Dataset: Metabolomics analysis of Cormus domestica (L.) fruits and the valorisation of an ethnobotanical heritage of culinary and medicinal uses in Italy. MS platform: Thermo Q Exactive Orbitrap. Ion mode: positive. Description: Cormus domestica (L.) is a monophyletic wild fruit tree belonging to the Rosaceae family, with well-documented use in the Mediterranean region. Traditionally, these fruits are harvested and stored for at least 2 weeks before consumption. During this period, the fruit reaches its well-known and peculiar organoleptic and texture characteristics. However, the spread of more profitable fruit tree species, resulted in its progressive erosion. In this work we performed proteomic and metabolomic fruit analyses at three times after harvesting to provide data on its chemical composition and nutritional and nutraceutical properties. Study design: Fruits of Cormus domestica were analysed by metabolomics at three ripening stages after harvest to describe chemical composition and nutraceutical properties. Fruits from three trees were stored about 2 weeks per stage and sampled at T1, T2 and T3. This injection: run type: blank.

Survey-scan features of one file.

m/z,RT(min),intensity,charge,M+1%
321.167,8.07,3.0e5,-,-
210.185,8.07,3.0e5,-,-
225.146,8.08,7.2e5,-,-
116.981,8.09,2.8e5,-,-
247.167,8.10,1.9e6,-,-
207.174,8.10,9.9e5,-,-
234.170,8.10,5.1e5,-,-
169.086,8.10,2.7e5,-,-
239.164,8.10,1.1e6,1,18
225.185,8.10,6.9e5,-,-
221.154,8.10,6.8e5,-,-
105.963,8.10,5.6e5,-,-
205.159,8.11,7.8e5,-,-
171.989,8.11,4.1e5,-,-
261.146,8.11,2.5e6,1,14
245.151,8.11,2.5e6,1,15
160.005,8.11,1.3e6,-,-
308.185,8.11,8.1e5,1,20
190.979,8.11,4.9e5,-,-
271.167,8.11,4.1e5,-,-
149.018,8.11,2.9e5,-,-
307.152,8.11,2.9e5,-,-
174.988,8.11,2.8e5,-,-
248.170,8.11,2.7e5,-,-
347.030,8.11,2.6e5,-,-
324.142,8.12,3.4e5,-,-
115.039,8.12,3.1e5,-,-
285.168,8.12,2.8e5,-,-
214.180,8.12,2.7e5,-,-
183.080,8.12,6.7e5,-,-
149.023,8.12,4.3e5,-,-
152.008,8.12,2.6e5,-,-
325.162,8.13,5.4e5,-,-
317.136,8.13,3.7e5,-,-
127.075,8.13,2.7e5,-,-
184.169,8.14,2.9e5,-,-
229.083,8.14,2.7e5,-,-
291.157,8.14,2.3e6,1,17
269.175,8.14,1.3e6,1,17
251.164,8.14,8.5e5,-,-
145.049,8.15,1.1e6,-,-
341.193,8.15,3.1e5,-,-
235.130,8.16,6.6e5,-,-
127.075,8.17,2.8e5,-,-
227.164,8.17,3.1e5,-,-
297.170,8.18,2.2e6,1,18
195.138,8.18,4.1e5,-,-
167.143,8.18,3.2e5,-,-
397.183,8.18,2.9e5,-,-
195.102,8.18,2.7e5,-,-
330.167,8.18,2.0e6,1,17
308.186,8.18,1.9e6,1,19
346.141,8.18,3.7e5,-,-
309.167,8.20,3.8e5,-,-
176.988,8.20,2.9e5,-,-
254.183,8.20,3.1e5,-,-
259.190,8.21,2.7e5,-,-
249.206,8.21,1.8e6,1,15
184.977,8.21,4.4e5,-,-
319.188,8.21,3.0e5,-,-
283.151,8.22,3.1e5,-,-
193.120,8.23,8.3e5,-,-
329.005,8.23,1.2e6,-,-
327.008,8.23,1.1e6,-,-
331.002,8.23,3.8e5,-,-
115.039,8.23,2.6e5,-,-
348.990,8.24,1.9e6,1,11
352.984,8.24,6.2e5,-,-
206.190,8.24,2.7e5,-,-
271.130,8.25,2.8e5,-,-
171.138,8.26,1.1e6,-,-
233.175,8.26,8.9e5,-,-
213.185,8.26,4.6e5,-,-
127.075,8.26,2.8e5,-,-
145.049,8.26,1.2e6,-,-
423.199,8.26,5.7e5,-,-
277.143,8.27,9.3e5,1,19
149.018,8.27,3.2e5,-,-
215.164,8.27,7.0e5,-,-
107.960,8.27,3.6e5,-,-
149.023,8.28,1.0e6,-,-
263.056,8.28,7.5e5,-,-
127.112,8.28,5.6e5,-,-
223.063,8.28,3.4e5,-,-
333.110,8.28,3.2e5,-,-
88.968,8.28,2.7e5,-,-
291.157,8.28,1.3e6,1,15
194.151,8.28,1.1e6,-,-
181.050,8.28,2.6e5,-,-
110.009,8.29,3.2e5,-,-
341.193,8.29,2.6e5,-,-
249.110,8.30,3.9e5,-,-
115.038,8.30,2.8e5,-,-
116.990,8.30,2.8e5,-,-
119.982,8.30,2.7e5,-,-
271.167,8.31,3.0e5,-,-
163.039,8.31,1.5e6,-,-
249.182,8.32,2.2e6,1,17
227.200,8.32,1.2e6,1,18
270.206,8.32,3.5e5,-,-
